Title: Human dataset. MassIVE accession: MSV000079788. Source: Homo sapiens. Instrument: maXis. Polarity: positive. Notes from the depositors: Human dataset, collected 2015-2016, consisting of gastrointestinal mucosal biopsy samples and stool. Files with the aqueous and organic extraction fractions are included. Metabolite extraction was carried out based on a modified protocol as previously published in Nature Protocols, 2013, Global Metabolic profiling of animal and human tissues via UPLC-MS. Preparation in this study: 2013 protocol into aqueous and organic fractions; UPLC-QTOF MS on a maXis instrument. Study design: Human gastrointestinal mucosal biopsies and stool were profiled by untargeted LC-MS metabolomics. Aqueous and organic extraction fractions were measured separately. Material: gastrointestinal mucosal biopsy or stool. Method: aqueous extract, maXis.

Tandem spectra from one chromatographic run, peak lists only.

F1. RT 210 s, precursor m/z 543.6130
|Product m/z|int|
|---:|---:|
|127.049|25|
|129.104|46|
|161.085|15|
|172.067|19|
|173.053|23|
|173.132|15|
|184.111|17|
|185.092|19|
|213.085|51|
|226.155|100|
|238.121|15|
|246.179|30|
|278.100|17|
|284.123|19|
|285.132|24|
|286.140|24|
|298.141|25|
|301.154|16|
|303.113|15|
|356.197|15|
|383.176|24|
|471.323|30|

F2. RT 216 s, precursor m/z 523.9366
|Product m/z|int|
|---:|---:|
|110.072|24|
|112.092|22|
|129.102|100|
|130.115|22|
|132.080|26|
|147.117|25|
|158.099|60|
|159.089|45|
|171.078|30|
|181.092|31|
|187.104|31|
|203.120|86|
|227.106|35|
|234.097|26|
|244.159|48|
|269.156|22|
|297.154|24|
|329.151|26|
|406.880|23|
|439.245|22|
|484.225|23|
|502.208|22|

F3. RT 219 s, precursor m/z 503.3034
|Product m/z|int|
|---:|---:|
|120.081|27|
|129.067|18|
|129.102|100|
|136.079|18|
|141.064|16|
|155.082|16|
|171.076|18|
|189.117|16|
|197.125|21|
|214.120|16|
|219.077|23|
|222.118|15|
|227.095|19|
|231.121|20|
|238.123|15|
|240.130|17|
|247.073|14|
|254.115|17|
|254.150|15|
|369.179|16|
|376.113|19|
|377.120|18|

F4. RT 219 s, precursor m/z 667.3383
|Product m/z|int|
|---:|---:|
|102.059|22|
|129.106|22|
|143.120|22|
|157.060|23|
|159.075|35|
|175.077|22|
|185.088|36|
|217.078|27|
|227.063|98|
|230.156|24|
|240.136|34|
|242.193|26|
|245.073|37|
|268.097|23|
|286.135|22|
|288.117|22|
|316.109|53|
|317.107|21|
|345.199|20|
|387.153|38|
|622.031|100|
|623.028|26|

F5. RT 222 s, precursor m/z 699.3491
|Product m/z|int|
|---:|---:|
|129.102|85|
|130.049|26|
|130.104|22|
|159.079|32|
|171.111|35|
|187.105|25|
|189.086|38|
|196.108|23|
|215.144|22|
|227.065|100|
|228.071|23|
|244.086|24|
|245.074|28|
|258.112|26|
|258.143|25|
|259.094|28|
|277.096|21|
|286.107|26|
|286.135|29|
|316.113|48|
|326.167|26|
|622.024|22|

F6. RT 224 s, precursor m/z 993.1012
|Product m/z|int|
|---:|---:|
|102.054|10|
|129.102|100|
|183.151|18|
|187.069|11|
|211.141|11|
|213.085|19|
|226.117|45|
|240.135|19|
|244.126|26|
|274.102|12|
|313.187|18|
|337.150|11|
|344.126|16|
|345.133|11|
|355.154|11|
|515.255|12|
|544.202|18|
|585.248|12|
|619.309|12|
|866.116|10|
|936.457|12|
|990.500|11|

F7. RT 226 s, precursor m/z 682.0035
|Product m/z|int|
|---:|---:|
|110.073|33|
|129.100|21|
|130.063|15|
|155.081|20|
|157.095|15|
|159.092|90|
|160.098|14|
|170.058|15|
|187.086|22|
|199.112|17|
|201.125|13|
|258.108|22|
|265.117|15|
|266.122|15|
|302.188|13|
|329.145|16|
|488.285|14|
|503.754|18|
|523.216|14|
|622.024|100|
|623.030|23|
|681.997|30|

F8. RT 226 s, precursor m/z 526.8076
|Product m/z|int|
|---:|---:|
|110.071|12|
|129.101|23|
|136.073|9|
|141.103|9|
|159.095|8|
|169.094|15|
|181.092|9|
|183.148|13|
|187.107|100|
|201.123|9|
|244.128|8|
|263.131|9|
|264.161|10|
|272.128|9|
|273.130|9|
|339.234|11|
|400.229|8|
|428.246|8|
|443.260|9|
|471.264|12|
|509.332|12|
|525.286|17|

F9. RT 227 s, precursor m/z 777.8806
|Product m/z|int|
|---:|---:|
|102.055|23|
|129.102|19|
|133.059|32|
|143.082|17|
|143.119|15|
|187.071|27|
|199.070|14|
|227.065|74|
|244.093|24|
|244.132|19|
|245.075|36|
|258.109|20|
|286.102|24|
|286.136|19|
|288.117|41|
|316.111|100|
|317.111|16|
|333.143|16|
|357.151|15|
|387.147|57|
|388.151|15|
|405.155|15|

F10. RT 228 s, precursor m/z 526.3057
|Product m/z|int|
|---:|---:|
|114.073|11|
|120.085|25|
|129.102|23|
|136.078|17|
|155.073|13|
|171.112|16|
|176.117|13|
|183.148|21|
|186.089|12|
|187.106|100|
|211.146|13|
|226.151|15|
|237.158|12|
|244.129|11|
|244.162|17|
|246.098|13|
|326.717|14|
|331.172|14|
|358.085|12|
|398.255|13|
|471.243|18|
|476.700|11|

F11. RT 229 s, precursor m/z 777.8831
|Product m/z|int|
|---:|---:|
|102.056|23|
|126.057|21|
|133.061|43|
|143.115|29|
|171.114|26|
|187.071|22|
|187.102|21|
|201.088|27|
|215.102|27|
|217.078|29|
|227.065|65|
|228.065|33|
|244.094|45|
|245.075|37|
|258.105|23|
|284.118|22|
|286.104|22|
|288.117|34|
|316.112|100|
|387.148|68|
|446.218|20|
|486.216|22|

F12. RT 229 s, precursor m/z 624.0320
|Product m/z|int|
|---:|---:|
|129.102|4|
|393.970|3|
|415.970|2|
|455.986|2|
|475.993|3|
|477.989|5|
|540.004|13|
|558.014|4|
|622.028|100|
|624.033|2|

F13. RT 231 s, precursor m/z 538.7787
|Product m/z|int|
|---:|---:|
|102.057|19|
|104.056|28|
|129.102|100|
|130.106|15|
|187.055|17|
|209.091|24|
|212.107|17|
|213.080|20|
|216.131|15|
|226.120|26|
|240.131|16|
|242.187|18|
|244.131|26|
|276.169|16|
|337.148|16|
|344.132|14|
|345.177|17|
|388.285|18|
|440.312|15|
|457.310|15|
|469.286|15|
|497.287|16|

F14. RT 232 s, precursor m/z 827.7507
|Product m/z|int|
|---:|---:|
|102.056|10|
|129.102|100|
|183.147|18|
|185.091|20|
|187.070|14|
|209.090|11|
|213.086|22|
|215.137|12|
|217.082|16|
|226.117|31|
|240.134|14|
|244.127|16|
|258.109|8|
|308.159|10|
|313.184|14|
|316.117|8|
|355.161|9|
|387.158|9|
|415.159|11|
|442.234|8|
|619.312|9|
|656.363|11|

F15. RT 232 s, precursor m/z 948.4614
|Product m/z|int|
|---:|---:|
|129.105|11|
|133.063|8|
|171.115|11|
|187.072|22|
|217.083|9|
|227.066|35|
|240.128|9|
|245.075|30|
|246.078|9|
|258.110|12|
|268.096|9|
|288.117|19|
|301.150|20|
|316.110|100|
|317.116|14|
|387.149|63|
|388.150|15|
|486.210|15|
|514.249|8|
|700.336|15|
|815.373|8|
|948.459|9|

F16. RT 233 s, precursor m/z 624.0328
|Product m/z|int|
|---:|---:|
|129.102|2|
|393.970|4|
|413.974|3|
|455.986|2|
|475.991|3|
|477.986|4|
|540.004|13|
|558.013|5|
|622.029|100|
|624.031|2|

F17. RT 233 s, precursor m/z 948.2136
|Product m/z|int|
|---:|---:|
|133.059|17|
|144.066|12|
|159.076|15|
|169.097|11|
|187.071|15|
|189.084|11|
|215.141|10|
|217.077|10|
|227.064|53|
|228.070|11|
|245.074|11|
|268.089|10|
|286.103|13|
|288.119|29|
|301.150|40|
|316.113|100|
|317.113|28|
|318.117|19|
|351.130|9|
|387.149|64|
|388.148|30|
|486.215|18|

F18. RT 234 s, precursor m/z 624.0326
|Product m/z|int|
|---:|---:|
|393.969|3|
|455.988|3|
|475.993|3|
|477.986|4|
|540.006|10|
|558.017|4|
|622.029|100|
|624.034|3|

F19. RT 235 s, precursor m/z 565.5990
|Product m/z|int|
|---:|---:|
|129.103|100|
|130.107|29|
|159.093|24|
|173.127|37|
|209.092|36|
|213.083|46|
|215.136|34|
|226.116|38|
|227.115|30|
|240.134|25|
|244.127|68|
|258.142|22|
|262.141|24|
|398.170|24|
|405.211|38|
|409.211|37|
|415.163|28|
|438.199|24|
|490.263|27|
|498.305|22|
|500.273|24|
|554.245|24|

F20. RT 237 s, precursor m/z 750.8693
|Product m/z|int|
|---:|---:|
|129.104|48|
|173.051|32|
|189.087|48|
|211.071|39|
|213.089|65|
|226.155|73|
|284.122|43|
|286.140|80|
|343.122|38|
|343.234|100|
|345.183|38|
|355.158|43|
|355.185|47|
|411.187|36|
|456.206|53|
|457.200|31|
|475.224|31|
|514.287|77|
|622.012|31|
|732.857|46|
|733.353|37|
|742.871|33|

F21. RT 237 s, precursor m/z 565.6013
|Product m/z|int|
|---:|---:|
|110.070|28|
|129.101|100|
|130.050|39|
|133.060|34|
|136.078|28|
|170.122|26|
|183.148|32|
|197.124|35|
|212.128|25|
|213.085|36|
|215.141|49|
|225.132|29|
|226.117|27|
|227.099|29|
|240.132|33|
|244.130|30|
|251.102|36|
|272.121|28|
|279.097|39|
|311.134|31|
|409.200|31|
|506.243|25|

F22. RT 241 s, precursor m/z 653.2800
|Product m/z|int|
|---:|---:|
|129.099|77|
|133.089|84|
|155.083|70|
|159.088|88|
|199.153|63|
|203.080|62|
|221.139|88|
|240.135|64|
|285.174|63|
|292.102|61|
|344.981|61|
|381.131|64|
|422.115|67|
|433.711|65|
|437.937|69|
|451.438|76|
|506.229|64|
|606.249|91|
|623.261|70|
|635.373|68|
|636.378|72|
|653.277|100|

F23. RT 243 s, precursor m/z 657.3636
|Product m/z|int|
|---:|---:|
|101.070|4|
|102.051|6|
|111.072|4|
|129.103|9|
|133.085|4|
|136.059|4|
|211.137|4|
|213.082|4|
|224.896|4|
|234.116|4|
|251.148|6|
|270.140|4|
|376.182|4|
|450.246|4|
|475.111|4|
|481.234|7|
|492.763|4|
|514.833|4|
|541.255|4|
|543.132|5|
|650.288|4|
|657.364|100|

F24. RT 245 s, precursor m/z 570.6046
|Product m/z|int|
|---:|---:|
|120.082|38|
|129.102|100|
|144.103|41|
|157.097|37|
|161.129|49|
|185.096|26|
|197.129|23|
|213.083|86|
|219.078|26|
|226.121|68|
|227.063|29|
|235.112|23|
|240.134|56|
|241.132|29|
|270.142|24|
|276.155|56|
|344.129|25|
|411.175|33|
|423.221|28|
|486.184|24|
|544.207|36|
|551.325|49|

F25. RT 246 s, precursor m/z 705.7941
|Product m/z|int|
|---:|---:|
|102.055|16|
|120.082|16|
|129.102|100|
|130.105|12|
|159.073|12|
|168.122|12|
|184.106|11|
|185.091|12|
|187.068|12|
|187.141|14|
|207.112|37|
|213.088|15|
|215.142|14|
|226.118|35|
|231.098|14|
|244.130|36|
|315.166|13|
|327.197|19|
|343.151|14|
|350.130|14|
|569.246|16|
|644.262|11|

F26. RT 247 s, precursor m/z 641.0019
|Product m/z|int|
|---:|---:|
|110.068|21|
|120.080|23|
|129.105|32|
|173.050|15|
|174.028|18|
|183.155|16|
|203.058|24|
|221.106|15|
|226.135|16|
|229.118|15|
|249.091|21|
|258.105|21|
|324.122|19|
|431.695|16|
|448.002|17|
|501.611|16|
|508.907|15|
|531.263|16|
|593.554|17|
|602.022|100|
|609.800|15|
|623.807|17|

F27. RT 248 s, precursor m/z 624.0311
|Product m/z|int|
|---:|---:|
|393.969|3|
|415.970|2|
|455.986|3|
|475.991|3|
|477.988|5|
|540.004|14|
|558.016|4|
|622.029|100|
|624.034|3|

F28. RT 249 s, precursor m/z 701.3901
|Product m/z|int|
|---:|---:|
|110.071|4|
|129.102|6|
|136.071|3|
|157.132|4|
|187.109|3|
|197.126|5|
|198.124|5|
|207.108|3|
|215.095|5|
|215.138|4|
|226.114|4|
|226.153|4|
|229.118|3|
|339.164|3|
|384.168|5|
|521.256|4|
|553.004|3|
|568.025|3|
|574.289|3|
|622.025|3|
|644.024|5|
|701.389|100|

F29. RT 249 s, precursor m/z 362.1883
|Product m/z|int|
|---:|---:|
|122.074|38|
|128.114|35|
|135.118|48|
|150.982|36|
|153.003|45|
|191.115|38|
|193.065|40|
|205.099|42|
|207.033|38|
|222.095|38|
|223.154|40|
|230.956|55|
|233.158|36|
|240.107|46|
|247.074|43|
|255.074|36|
|299.141|36|
|305.045|40|
|309.080|40|
|317.177|38|
|337.208|100|
|360.258|35|

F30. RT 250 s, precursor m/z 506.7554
|Product m/z|int|
|---:|---:|
|102.056|17|
|110.069|12|
|111.057|11|
|120.078|27|
|129.066|22|
|129.102|100|
|130.107|15|
|155.079|11|
|171.077|18|
|171.109|11|
|183.148|11|
|187.106|13|
|197.124|18|
|213.086|20|
|216.132|18|
|226.117|39|
|240.135|21|
|244.126|38|
|287.166|11|
|344.127|18|
|459.259|13|
|470.223|14|

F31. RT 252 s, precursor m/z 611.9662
|Product m/z|int|
|---:|---:|
|110.073|33|
|120.082|52|
|129.099|30|
|130.089|31|
|136.075|28|
|148.058|24|
|166.061|29|
|183.113|26|
|217.127|24|
|235.117|55|
|237.122|100|
|241.156|21|
|265.115|58|
|285.133|25|
|300.139|23|
|357.217|21|
|382.185|20|
|387.222|35|
|401.072|21|
|443.259|21|
|589.329|28|
|601.265|23|

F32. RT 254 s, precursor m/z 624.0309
|Product m/z|int|
|---:|---:|
|393.969|3|
|413.975|2|
|415.970|2|
|455.986|3|
|475.990|3|
|477.989|5|
|540.004|12|
|558.015|4|
|622.028|100|
|624.031|3|

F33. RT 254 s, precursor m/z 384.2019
|Product m/z|int|
|---:|---:|
|110.068|40|
|120.080|35|
|141.029|22|
|171.058|42|
|195.058|22|
|209.114|22|
|246.905|32|
|260.840|22|
|262.114|23|
|265.100|22|
|295.193|35|
|301.009|22|
|314.201|23|
|315.855|21|
|317.024|21|
|326.146|23|
|370.230|21|
|375.969|31|
|381.695|22|
|381.726|24|
|382.683|22|
|384.201|100|

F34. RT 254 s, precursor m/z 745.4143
|Product m/z|int|
|---:|---:|
|129.103|6|
|147.077|5|
|173.123|5|
|187.108|4|
|270.107|4|
|279.113|4|
|329.143|4|
|407.495|4|
|435.180|4|
|440.848|4|
|461.138|4|
|513.253|5|
|567.593|4|
|586.134|4|
|622.022|5|
|628.782|4|
|672.773|4|
|700.398|4|
|705.995|4|
|715.081|4|
|723.954|4|
|745.414|100|

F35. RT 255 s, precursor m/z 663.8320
|Product m/z|int|
|---:|---:|
|110.075|18|
|203.121|24|
|213.131|16|
|226.119|16|
|226.146|15|
|229.154|55|
|230.152|30|
|241.172|17|
|258.112|16|
|297.165|17|
|381.108|15|
|430.210|23|
|477.986|18|
|483.284|16|
|510.759|16|
|513.479|15|
|541.253|16|
|589.783|20|
|602.018|19|
|619.292|16|
|622.023|100|
|629.317|15|

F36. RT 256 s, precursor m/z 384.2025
|Product m/z|int|
|---:|---:|
|112.991|30|
|120.087|33|
|144.080|27|
|150.966|31|
|161.063|31|
|169.034|28|
|178.129|40|
|183.152|32|
|201.128|32|
|205.128|100|
|227.098|31|
|237.057|29|
|263.133|30|
|270.912|28|
|290.001|32|
|295.192|68|
|305.167|39|
|313.207|40|
|316.092|28|
|320.980|33|
|381.691|35|
|384.201|50|

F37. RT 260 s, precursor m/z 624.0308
|Product m/z|int|
|---:|---:|
|393.969|3|
|413.974|2|
|415.972|2|
|455.986|4|
|475.993|4|
|477.988|6|
|540.005|15|
|558.016|5|
|622.029|100|
|624.033|3|

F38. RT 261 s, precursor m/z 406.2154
|Product m/z|int|
|---:|---:|
|111.054|15|
|120.078|25|
|131.000|20|
|135.088|13|
|144.094|14|
|146.012|13|
|173.079|14|
|177.108|24|
|196.914|13|
|219.108|15|
|226.155|13|
|241.094|13|
|243.120|13|
|254.267|14|
|278.092|13|
|326.681|18|
|339.231|21|
|345.654|14|
|355.942|13|
|377.653|17|
|403.708|21|
|406.212|100|

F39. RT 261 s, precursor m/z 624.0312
|Product m/z|int|
|---:|---:|
|393.969|3|
|413.976|2|
|455.985|3|
|475.991|3|
|477.987|6|
|540.004|12|
|558.014|4|
|622.028|100|
|624.029|3|

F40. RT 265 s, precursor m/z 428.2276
|Product m/z|int|
|---:|---:|
|104.055|12|
|110.072|11|
|111.039|7|
|120.081|10|
|133.084|14|
|210.054|8|
|227.095|16|
|233.071|11|
|277.809|8|
|295.151|8|
|308.112|8|
|317.683|10|
|327.133|7|
|352.201|8|
|358.952|8|
|366.118|8|
|383.396|8|
|403.703|7|
|425.727|15|
|426.242|16|
|426.719|11|
|428.229|100|

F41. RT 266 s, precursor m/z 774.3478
|Product m/z|int|
|---:|---:|
|130.051|8|
|158.046|14|
|185.129|12|
|203.065|20|
|225.096|8|
|231.060|26|
|255.054|9|
|273.070|45|
|284.127|7|
|324.080|8|
|360.105|13|
|370.092|10|
|388.097|100|
|389.100|12|
|455.174|16|
|473.185|26|
|474.184|10|
|501.180|63|
|502.182|9|
|572.216|54|
|573.220|19|
|643.256|8|

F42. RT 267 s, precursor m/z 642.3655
|Product m/z|int|
|---:|---:|
|110.072|46|
|115.088|49|
|116.070|30|
|129.103|100|
|181.097|87|
|185.165|31|
|187.110|28|
|198.128|28|
|200.142|44|
|201.122|76|
|226.120|91|
|243.139|36|
|282.174|28|
|313.148|29|
|325.181|30|
|412.219|35|
|459.262|41|
|477.238|33|
|495.261|29|
|513.275|45|
|546.294|79|
|602.026|54|

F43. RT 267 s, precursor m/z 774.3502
|Product m/z|int|
|---:|---:|
|110.071|25|
|129.102|17|
|203.067|40|
|228.158|15|
|231.061|48|
|273.072|41|
|342.081|14|
|360.104|17|
|372.677|13|
|388.096|100|
|389.100|25|
|405.196|14|
|455.175|17|
|473.185|38|
|483.163|18|
|501.178|60|
|502.172|19|
|503.177|14|
|572.218|48|
|573.233|21|
|681.398|15|
|724.024|13|

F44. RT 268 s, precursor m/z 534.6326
|Product m/z|int|
|---:|---:|
|115.089|39|
|120.082|51|
|129.102|100|
|130.105|28|
|136.077|54|
|155.120|26|
|173.127|30|
|187.109|29|
|199.109|24|
|199.180|22|
|200.137|24|
|201.126|26|
|227.100|24|
|228.132|21|
|229.115|23|
|246.161|27|
|282.151|25|
|328.190|22|
|329.225|24|
|338.179|34|
|374.168|29|
|418.699|22|

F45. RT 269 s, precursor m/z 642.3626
|Product m/z|int|
|---:|---:|
|110.071|56|
|129.102|75|
|136.080|52|
|181.094|34|
|183.109|27|
|183.146|25|
|185.092|38|
|201.119|52|
|211.106|38|
|212.098|34|
|226.118|100|
|314.152|29|
|325.189|69|
|398.211|25|
|459.263|34|
|461.267|27|
|495.249|33|
|505.257|25|
|512.290|26|
|541.276|28|
|546.291|39|
|584.261|31|

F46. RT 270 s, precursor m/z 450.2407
|Product m/z|int|
|---:|---:|
|99.882|6|
|110.074|8|
|120.081|10|
|129.102|11|
|133.084|7|
|143.076|5|
|144.074|9|
|177.110|14|
|196.074|6|
|221.134|7|
|226.153|7|
|233.074|12|
|249.074|6|
|250.127|7|
|263.146|6|
|284.130|6|
|288.974|6|
|305.156|8|
|425.729|8|
|447.240|10|
|447.739|15|
|450.240|100|

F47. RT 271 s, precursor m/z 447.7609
|Product m/z|int|
|---:|---:|
|47.016|49|
|104.058|63|
|124.100|61|
|127.086|53|
|131.067|45|
|133.084|100|
|135.100|54|
|161.068|45|
|174.075|53|
|177.110|67|
|183.082|49|
|227.160|52|
|229.109|47|
|233.066|61|
|235.113|59|
|238.143|49|
|267.110|47|
|293.153|47|
|326.221|47|
|330.133|45|
|426.098|50|
|427.229|49|

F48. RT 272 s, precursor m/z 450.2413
|Product m/z|int|
|---:|---:|
|102.055|16|
|103.055|15|
|110.070|26|
|119.007|14|
|120.081|17|
|129.103|18|
|130.051|19|
|175.080|17|
|178.137|15|
|195.078|22|
|250.870|15|
|276.142|17|
|286.158|15|
|291.096|17|
|294.119|15|
|314.151|15|
|320.976|15|
|340.725|16|
|359.024|15|
|359.099|15|
|365.145|18|
|450.242|100|

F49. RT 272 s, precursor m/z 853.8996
|Product m/z|int|
|---:|---:|
|103.053|26|
|110.071|29|
|120.078|37|
|136.075|22|
|162.097|24|
|171.118|22|
|207.126|22|
|237.122|100|
|238.123|27|
|265.118|98|
|326.165|27|
|412.189|37|
|497.217|32|
|538.300|24|
|647.806|54|
|648.305|27|
|648.805|34|
|695.807|22|
|696.375|23|
|713.310|22|
|721.347|24|
|853.897|97|

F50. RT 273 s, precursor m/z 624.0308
|Product m/z|int|
|---:|---:|
|331.952|2|
|393.969|4|
|413.975|2|
|455.986|3|
|475.991|3|
|477.988|6|
|540.004|15|
|558.015|5|
|622.029|100|
|624.033|3|

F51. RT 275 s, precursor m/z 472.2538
|Product m/z|int|
|---:|---:|
|110.070|8|
|111.041|4|
|129.104|5|
|133.089|9|
|144.078|9|
|144.123|3|
|147.123|3|
|166.088|5|
|177.110|9|
|189.042|4|
|233.067|5|
|249.119|4|
|265.165|5|
|304.149|3|
|319.691|4|
|321.110|3|
|328.897|3|
|380.719|3|
|469.252|8|
|469.748|6|
|470.254|7|
|472.253|100|

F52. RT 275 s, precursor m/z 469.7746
|Product m/z|int|
|---:|---:|
|110.073|96|
|112.056|63|
|120.082|100|
|133.085|83|
|134.088|87|
|144.078|84|
|145.023|56|
|162.100|91|
|166.095|59|
|175.138|56|
|177.109|93|
|184.112|62|
|187.107|88|
|233.068|76|
|240.115|64|
|242.125|96|
|248.938|62|
|277.096|97|
|355.424|59|
|365.029|58|
|365.145|80|
|391.204|99|

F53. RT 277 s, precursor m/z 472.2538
|Product m/z|int|
|---:|---:|
|72.036|15|
|116.073|12|
|120.080|13|
|129.101|30|
|177.111|16|
|197.158|17|
|203.096|12|
|235.112|12|
|240.104|12|
|251.085|11|
|277.056|12|
|297.149|13|
|323.134|17|
|325.140|11|
|341.107|13|
|360.231|12|
|398.827|11|
|410.175|13|
|428.204|13|
|469.254|18|
|469.527|17|
|472.254|100|

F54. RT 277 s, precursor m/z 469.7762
|Product m/z|int|
|---:|---:|
|110.075|59|
|111.038|44|
|112.079|44|
|120.082|73|
|129.101|100|
|141.104|49|
|144.077|83|
|166.059|63|
|174.070|50|
|201.120|80|
|210.127|45|
|212.101|47|
|225.147|48|
|239.155|49|
|245.983|43|
|277.089|42|
|281.169|45|
|283.174|48|
|325.194|47|
|357.062|45|
|364.178|45|
|385.018|43|

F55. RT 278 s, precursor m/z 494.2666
|Product m/z|int|
|---:|---:|
|129.102|3|
|133.090|3|
|136.075|3|
|144.076|3|
|166.094|2|
|177.113|3|
|188.109|2|
|201.117|3|
|221.152|2|
|223.153|2|
|233.077|3|
|264.899|2|
|284.127|3|
|312.153|2|
|362.185|2|
|392.474|2|
|421.424|2|
|491.258|7|
|491.758|9|
|492.253|4|
|492.760|3|
|494.267|100|

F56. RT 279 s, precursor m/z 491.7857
|Product m/z|int|
|---:|---:|
|102.068|29|
|110.071|36|
|129.100|42|
|133.086|100|
|139.051|26|
|144.076|92|
|177.110|76|
|187.112|26|
|208.072|27|
|221.140|49|
|233.069|62|
|240.121|48|
|262.121|35|
|321.128|33|
|323.148|29|
|323.223|29|
|363.168|34|
|366.149|29|
|431.223|34|
|472.300|34|
|479.252|29|
|485.452|27|

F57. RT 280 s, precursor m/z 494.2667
|Product m/z|int|
|---:|---:|
|110.073|6|
|120.080|6|
|133.085|9|
|144.074|7|
|159.105|5|
|177.113|6|
|201.119|6|
|207.108|6|
|213.080|6|
|231.174|4|
|240.132|4|
|259.123|4|
|284.137|5|
|328.241|4|
|440.172|4|
|443.737|4|
|452.216|4|
|463.218|4|
|491.258|5|
|491.759|5|
|492.264|5|
|494.267|100|

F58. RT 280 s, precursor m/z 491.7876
|Product m/z|int|
|---:|---:|
|104.059|53|
|110.070|72|
|120.080|51|
|125.035|58|
|129.103|68|
|133.088|98|
|141.102|50|
|144.077|95|
|145.013|55|
|177.112|60|
|186.118|54|
|196.081|77|
|209.140|100|
|218.096|78|
|223.157|50|
|259.083|52|
|265.170|56|
|328.198|50|
|338.144|53|
|339.198|54|
|357.163|60|
|409.160|50|

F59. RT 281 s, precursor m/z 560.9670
|Product m/z|int|
|---:|---:|
|110.072|40|
|129.101|27|
|159.089|22|
|166.065|39|
|188.071|100|
|201.124|24|
|205.094|50|
|209.139|34|
|220.105|32|
|223.152|22|
|226.125|21|
|226.159|22|
|227.100|22|
|237.134|62|
|251.155|30|
|298.109|20|
|326.179|19|
|347.663|22|
|350.168|20|
|350.214|37|
|369.155|23|
|451.263|29|

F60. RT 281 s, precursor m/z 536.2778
|Product m/z|int|
|---:|---:|
|104.053|47|
|120.082|84|
|129.104|50|
|132.079|33|
|136.076|39|
|147.113|32|
|171.111|23|
|181.097|23|
|195.087|32|
|203.117|20|
|206.096|76|
|207.117|25|
|226.159|20|
|233.163|21|
|242.118|22|
|248.158|40|
|251.121|100|
|261.159|29|
|279.110|21|
|282.139|34|
|428.242|23|
|446.256|50|
